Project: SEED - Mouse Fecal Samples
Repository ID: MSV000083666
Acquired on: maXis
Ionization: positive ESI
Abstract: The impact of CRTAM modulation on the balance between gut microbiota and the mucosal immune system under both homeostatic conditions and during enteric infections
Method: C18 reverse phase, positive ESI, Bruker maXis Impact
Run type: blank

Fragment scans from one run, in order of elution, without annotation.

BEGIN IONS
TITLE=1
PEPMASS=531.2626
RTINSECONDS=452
531.262 999
200.952 46
376.174 46
319.114 38
262.925 35
375.177 32
END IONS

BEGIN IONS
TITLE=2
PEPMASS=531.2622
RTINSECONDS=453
531.261 999
128.952 107
375.168 47
376.175 47
END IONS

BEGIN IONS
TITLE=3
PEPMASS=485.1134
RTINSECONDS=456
485.112 999
319.109 354
375.175 353
263.050 189
219.114 147
260.153 122
431.239 116
448.092 70
245.129 60
203.119 54
END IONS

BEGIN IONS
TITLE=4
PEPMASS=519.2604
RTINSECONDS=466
519.262 999
363.167 64
END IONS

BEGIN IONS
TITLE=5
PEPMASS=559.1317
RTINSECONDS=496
559.130 999
301.213 30
158.967 20
128.955 20
225.061 17
END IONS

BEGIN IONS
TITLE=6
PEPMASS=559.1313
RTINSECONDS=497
559.129 999
158.964 52
301.213 50
128.953 49
302.216 47
END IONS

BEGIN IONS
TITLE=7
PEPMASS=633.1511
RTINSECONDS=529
633.151 999
329.240 36
357.070 26
355.070 20
158.965 19
299.068 18
223.062 17
431.091 16
358.068 15
90.978 14
END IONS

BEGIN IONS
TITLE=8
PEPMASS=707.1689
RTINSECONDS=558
707.167 999
184.074 363
200.954 60
185.077 41
158.966 30
336.924 26
86.097 19
124.997 19
295.877 19
310.838 18
END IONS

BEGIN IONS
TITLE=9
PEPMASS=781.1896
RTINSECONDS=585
781.188 999
216.923 58
226.951 49
352.897 22
777.576 20
218.919 20
320.869 15
779.542 15
123.046 14
184.895 14
END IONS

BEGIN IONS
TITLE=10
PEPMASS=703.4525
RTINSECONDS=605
226.952 999
703.456 577
700.415 246
362.927 169
158.965 126
216.923 112
200.955 109
184.073 90
701.553 90
90.978 85
END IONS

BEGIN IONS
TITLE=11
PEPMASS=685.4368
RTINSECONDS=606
685.435 999
226.951 333
216.923 316
158.967 169
218.920 131
200.949 72
683.436 62
286.906 60
342.871 59
END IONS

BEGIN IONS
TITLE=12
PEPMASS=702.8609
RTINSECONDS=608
226.951 999
671.384 841
672.387 309
216.924 280
158.965 214
645.368 175
483.224 135
685.396 135
362.928 125
90.978 112
END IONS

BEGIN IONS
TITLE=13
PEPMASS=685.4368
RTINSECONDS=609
685.437 999
216.923 274
226.953 247
158.963 77
218.922 64
243.941 52
683.450 52
90.977 47
217.939 47
238.984 41
END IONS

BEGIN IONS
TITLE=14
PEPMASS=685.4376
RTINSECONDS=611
685.436 999
216.923 488
226.951 215
218.922 127
158.966 118
90.978 60
80.948 57
200.952 46
342.778 44
208.894 37
END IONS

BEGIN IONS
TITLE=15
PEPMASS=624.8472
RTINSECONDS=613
622.029 999
623.030 162
540.006 119
226.952 62
477.988 49
558.015 36
475.994 34
216.924 32
END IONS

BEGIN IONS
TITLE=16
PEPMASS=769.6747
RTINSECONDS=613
226.953 999
769.673 463
158.964 220
179.003 197
229.000 180
362.928 170
200.952 152
216.925 115
194.995 104
430.914 96
END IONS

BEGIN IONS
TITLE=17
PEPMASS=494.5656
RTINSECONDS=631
494.565 999
158.965 232
90.977 201
226.951 179
270.324 46
491.299 45
184.892 41
123.044 39
298.345 37
END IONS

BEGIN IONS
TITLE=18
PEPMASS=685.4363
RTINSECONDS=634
685.436 999
226.953 167
216.923 125
218.922 98
158.965 65
683.439 41
683.381 25
683.546 25
352.894 24
193.082 24
END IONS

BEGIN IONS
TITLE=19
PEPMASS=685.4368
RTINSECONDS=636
685.435 999
226.953 150
216.923 141
218.920 66
158.965 57
683.450 35
410.858 23
352.898 21
344.861 20
223.098 17
END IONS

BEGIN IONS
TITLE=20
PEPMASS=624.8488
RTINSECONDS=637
622.028 999
623.031 167
226.952 120
540.007 112
216.923 90
477.988 44
158.965 36
218.919 36
END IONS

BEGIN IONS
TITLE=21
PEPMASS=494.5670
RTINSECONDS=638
494.567 999
226.953 243
90.977 197
158.966 156
270.313 45
242.282 44
123.043 38
193.086 35
437.215 33
235.131 32
END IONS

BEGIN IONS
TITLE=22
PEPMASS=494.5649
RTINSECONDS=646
494.567 999
158.964 340
226.952 210
90.978 117
184.892 56
437.200 46
492.296 38
162.997 33
391.280 32
123.043 32
END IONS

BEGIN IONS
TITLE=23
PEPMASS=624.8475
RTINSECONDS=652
622.029 999
540.008 128
623.031 127
226.950 87
216.922 70
158.964 46
90.976 41
558.014 39
477.985 33
475.997 31
END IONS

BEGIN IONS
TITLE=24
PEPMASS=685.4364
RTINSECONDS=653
685.436 999
END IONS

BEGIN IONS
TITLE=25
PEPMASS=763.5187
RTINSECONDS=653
101.072 999
226.951 181
216.923 116
352.897 72
158.963 65
218.919 49
420.887 39
98.072 31
END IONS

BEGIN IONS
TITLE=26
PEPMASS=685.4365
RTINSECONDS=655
685.436 999
END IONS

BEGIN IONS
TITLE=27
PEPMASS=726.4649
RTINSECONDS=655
685.436 999
686.439 463
687.443 113
END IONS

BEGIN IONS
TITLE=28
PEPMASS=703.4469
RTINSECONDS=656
226.952 999
158.963 247
362.930 162
701.413 148
216.922 133
90.977 98
218.922 82
607.391 75
495.264 60
430.907 51
END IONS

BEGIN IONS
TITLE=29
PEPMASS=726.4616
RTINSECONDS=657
685.436 999
686.439 462
687.443 107
END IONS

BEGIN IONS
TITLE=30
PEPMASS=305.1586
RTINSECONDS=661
305.159 999
91.053 132
249.110 80
212.238 58
303.149 50
END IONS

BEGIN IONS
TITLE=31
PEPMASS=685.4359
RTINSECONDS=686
685.436 999
226.953 68
216.922 55
158.964 21
683.631 21
90.977 19
218.924 19
683.432 15
683.344 13
181.084 13
END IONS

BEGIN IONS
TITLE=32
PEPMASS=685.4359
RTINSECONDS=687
685.437 999
216.923 77
683.630 32
218.922 32
158.963 27
683.432 27
226.950 21
253.106 13
181.086 10
159.965 9
END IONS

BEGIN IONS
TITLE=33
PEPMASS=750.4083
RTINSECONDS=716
709.382 999
711.381 607
710.383 489
712.381 196
216.923 111
226.951 69
END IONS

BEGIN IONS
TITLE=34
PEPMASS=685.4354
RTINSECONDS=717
685.435 999
216.922 76
226.952 68
683.421 35
158.962 25
123.042 22
342.870 16
683.640 15
82.945 14
309.170 13
END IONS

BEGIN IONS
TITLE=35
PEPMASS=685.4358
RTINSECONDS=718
685.435 999
226.953 87
216.922 87
158.964 57
218.920 44
683.436 32
683.390 21
481.279 15
682.435 14
200.954 14
END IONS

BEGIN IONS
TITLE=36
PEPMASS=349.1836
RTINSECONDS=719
349.184 999
293.134 121
347.176 76
235.094 68
80.948 53
90.977 53
291.157 48
233.115 44
193.089 35
347.217 34
END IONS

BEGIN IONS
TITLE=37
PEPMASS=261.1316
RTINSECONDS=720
261.131 999
164.106 53
179.106 44
189.091 37
132.985 37
147.003 36
END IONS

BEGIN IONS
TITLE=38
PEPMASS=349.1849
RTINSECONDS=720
349.183 999
293.136 108
235.094 73
90.978 70
80.948 69
158.964 63
291.121 42
263.162 41
291.158 39
216.926 38
END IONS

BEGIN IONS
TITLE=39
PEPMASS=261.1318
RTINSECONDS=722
261.132 999
205.045 55
229.050 49
132.986 48
259.107 42
END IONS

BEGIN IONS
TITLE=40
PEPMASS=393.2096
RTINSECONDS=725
393.209 999
158.963 109
90.977 66
391.209 65
221.115 50
335.181 39
END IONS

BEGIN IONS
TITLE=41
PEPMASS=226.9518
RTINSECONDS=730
124.087 999
148.087 909
90.977 907
107.061 402
149.082 260
189.113 239
172.085 143
121.075 92
131.061 65
125.069 63
END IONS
